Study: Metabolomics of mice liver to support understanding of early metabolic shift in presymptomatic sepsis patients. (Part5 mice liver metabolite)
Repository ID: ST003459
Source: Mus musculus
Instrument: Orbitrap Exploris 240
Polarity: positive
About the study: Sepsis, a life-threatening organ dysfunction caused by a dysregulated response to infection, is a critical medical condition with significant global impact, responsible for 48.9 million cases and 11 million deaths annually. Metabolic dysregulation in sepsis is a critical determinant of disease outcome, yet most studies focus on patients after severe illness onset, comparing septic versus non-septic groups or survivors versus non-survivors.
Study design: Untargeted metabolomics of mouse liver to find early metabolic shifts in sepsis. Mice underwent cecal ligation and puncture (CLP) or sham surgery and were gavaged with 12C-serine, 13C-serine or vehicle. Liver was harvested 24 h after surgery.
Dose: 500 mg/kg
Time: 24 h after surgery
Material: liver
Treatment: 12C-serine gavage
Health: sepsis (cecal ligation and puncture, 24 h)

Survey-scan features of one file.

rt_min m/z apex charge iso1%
5.99 517.305 9.7e4 - -
6.00 256.175 7.2e5 - -
6.00 133.086 4.9e5 - -
6.00 233.149 4.7e5 - -
6.00 462.238 1.9e5 - -
6.00 261.131 1.6e5 - -
6.00 409.172 1.5e5 - -
6.00 177.112 1.4e5 - -
6.00 255.132 1.2e5 - -
6.00 195.113 8.0e4 - -
6.01 359.543 2.3e5 - -
6.01 475.265 1.6e5 2 49
6.01 267.134 1.5e5 - -
6.01 219.134 1.4e5 - -
6.01 229.118 1.0e5 - -
6.01 362.759 8.6e4 - -
6.01 186.112 8.0e4 - -
6.01 201.123 7.9e4 - -
6.03 69.045 6.1e5 - -
6.03 584.205 3.6e5 - -
6.03 302.207 3.3e5 - -
6.03 351.243 2.5e5 3 52
6.03 526.361 2.0e5 2 57
6.03 375.767 9.9e4 - -
6.03 178.134 7.9e4 - -
6.04 118.086 9.1e5 - -
6.04 434.249 2.2e5 2 39
6.04 373.245 1.7e5 - -
6.04 296.158 1.3e5 - -
6.04 470.633 1.1e5 - -
6.05 274.176 6.4e5 - -
6.05 313.186 3.5e5 1 15
6.05 491.640 1.6e5 3 88
6.05 330.212 1.5e5 - -
6.05 208.133 1.3e5 - -
6.05 257.093 1.2e5 - -
6.06 253.118 9.6e5 - -
6.06 295.165 7.7e5 1 16
6.06 410.227 7.3e5 2 42
6.06 388.232 4.6e5 3 69
6.06 368.703 3.0e5 2 40
6.06 581.844 2.7e5 - -
6.06 502.786 1.4e5 - -
6.06 292.201 1.4e5 - -
6.06 771.154 1.0e5 2 64
6.06 736.399 1.0e5 - -
6.07 606.877 2.7e5 - -
6.07 616.356 1.8e5 3 89
6.07 347.145 1.2e5 - -
6.07 621.027 1.1e5 3 81
6.08 280.129 5.8e5 - -
6.08 423.001 4.5e5 2 41
6.08 302.219 3.4e5 - -
6.08 478.625 2.1e5 3 62
6.08 717.434 9.7e4 - -
6.09 511.250 4.7e5 2 50
6.09 447.738 2.1e5 - -
6.09 336.159 1.5e5 - -
6.09 328.160 1.4e5 - -
6.09 527.218 1.2e5 - -
6.09 449.258 1.1e5 - -
6.09 114.066 9.4e4 - -
6.09 407.265 8.3e4 - -
6.09 614.343 7.8e4 3 139
6.11 599.390 6.8e5 1 36
6.11 406.901 4.8e5 3 71
6.11 294.145 3.9e5 - -
6.11 544.280 2.0e5 2 59
6.11 332.218 1.6e5 - -
6.11 507.245 1.3e5 - -
6.11 152.128 8.9e4 - -
6.12 574.329 6.5e5 2 59
6.12 426.756 6.4e5 - -
6.12 568.338 4.6e5 3 93
6.12 135.102 3.3e5 - -
6.12 388.254 2.6e5 - -
6.12 383.222 2.4e5 - -
6.12 117.091 2.4e5 - -
6.12 157.083 2.1e5 - -
6.12 359.265 2.0e5 - -
6.12 676.358 1.6e5 - -
6.12 587.679 1.1e5 - -
6.12 203.091 8.9e4 - -
6.13 225.121 7.2e5 1 10
6.13 426.505 6.5e5 2 54
6.13 222.149 3.4e5 - -
6.13 113.096 3.4e5 - -
6.13 313.186 3.1e5 - -
6.13 158.118 2.9e5 - -
6.13 601.331 2.7e5 2 67
6.13 393.221 2.0e5 - -
6.13 223.108 1.8e5 - -
6.13 115.075 1.7e5 - -
6.13 177.112 1.5e5 - -
6.13 95.085 1.4e5 - -
6.13 237.106 1.2e5 - -
6.13 290.172 9.4e4 - -
6.13 241.095 8.9e4 - -
6.14 263.142 7.9e5 - -
6.14 235.111 3.7e5 - -
6.14 203.139 3.6e5 - -
6.14 401.251 3.0e5 - -
6.14 396.213 1.7e5 - -
6.14 638.357 1.4e5 - -
6.14 276.134 9.8e4 - -
6.15 545.818 5.8e5 2 60
6.15 690.387 5.3e5 2 117
6.15 474.292 5.0e5 - -
6.15 552.711 4.8e5 - -
6.15 314.181 4.7e5 - -
6.15 297.154 3.7e5 - -
6.15 552.912 3.4e5 - -
6.15 525.272 3.3e5 2 46
6.15 227.079 2.4e5 - -
6.15 677.390 2.2e5 3 116
6.15 508.274 1.1e5 - -
6.15 553.312 1.0e5 - -
6.16 387.271 9.7e5 1 20
6.16 690.637 8.4e5 2 44
6.16 229.155 8.2e5 1 14
6.16 117.055 7.5e5 1 10
6.16 295.165 6.5e5 - -
6.16 552.510 3.1e5 - -
6.16 392.904 2.0e5 3 58
6.16 553.112 2.0e5 - -
6.16 644.335 1.8e5 - -
6.16 282.170 1.7e5 - -
6.16 179.128 1.5e5 - -
6.16 920.180 1.4e5 3 138
6.16 253.152 1.4e5 - -
6.16 669.147 1.3e5 - -
6.16 668.897 1.2e5 - -
6.16 445.636 1.0e5 3 92
6.16 400.201 9.4e4 - -
6.16 184.144 8.4e4 - -
6.17 532.061 3.7e5 - -
6.17 415.748 3.5e5 - -
6.17 247.165 3.0e5 - -
6.17 368.229 3.0e5 - -
6.17 302.219 2.4e5 - -
6.17 712.395 2.2e5 2 64
6.17 712.645 1.7e5 - -
6.17 570.318 1.3e5 - -
6.17 554.797 1.2e5 - -
6.17 465.798 1.1e5 - -
6.17 328.732 1.0e5 - -
6.17 715.403 1.0e5 3 80
6.17 726.049 9.7e4 3 154
6.17 434.256 8.4e4 - -
6.18 516.814 6.4e5 2 56
6.18 209.138 3.9e5 - -
6.18 324.155 1.4e5 - -
6.18 177.076 9.2e4 - -
6.18 712.144 9.0e4 - -
6.19 382.227 6.5e5 2 42
6.19 166.086 2.8e5 - -
6.19 296.158 1.5e5 - -
6.19 635.691 1.4e5 3 71
6.19 274.176 1.4e5 - -
6.19 579.799 1.3e5 2 59
6.19 410.720 1.1e5 2 61
6.19 646.304 8.4e4 - -
6.19 541.984 8.0e4 - -
6.19 185.128 8.0e4 - -
6.21 473.761 3.6e5 2 54
6.21 594.846 2.3e5 2 70
6.21 289.116 1.1e5 - -
6.21 168.100 1.0e5 - -
6.22 599.390 7.5e5 1 32
6.22 534.813 5.1e5 2 73
6.22 371.716 3.6e5 2 38
6.22 616.855 3.0e5 2 55
6.22 472.240 2.7e5 - -
6.22 374.239 2.4e5 1 19
6.22 316.176 2.1e5 - -
6.22 357.212 1.6e5 - -
6.22 569.312 1.6e5 - -
6.22 593.345 1.4e5 3 112
6.22 173.081 1.2e5 - -
6.22 109.101 1.1e5 - -
6.22 265.122 9.2e4 - -
6.22 190.107 9.2e4 - -
6.23 535.064 4.9e5 2 44
6.23 509.793 4.0e5 2 58
6.23 549.986 3.7e5 3 76
6.23 712.748 3.2e5 3 111
6.23 432.280 1.9e5 - -
6.23 233.149 1.3e5 - -
6.23 73.065 1.3e5 - -
6.23 647.398 1.2e5 3 120
6.24 548.314 2.8e5 3 158
6.24 415.261 1.4e5 - -
6.25 658.377 7.6e5 - -
6.25 822.218 7.0e5 2 64
6.25 657.775 6.9e5 1 26
6.25 822.468 6.8e5 - -
6.25 261.127 5.7e5 - -
6.25 277.118 4.9e5 - -
6.25 548.481 4.8e5 3 60
6.25 295.129 4.6e5 - -
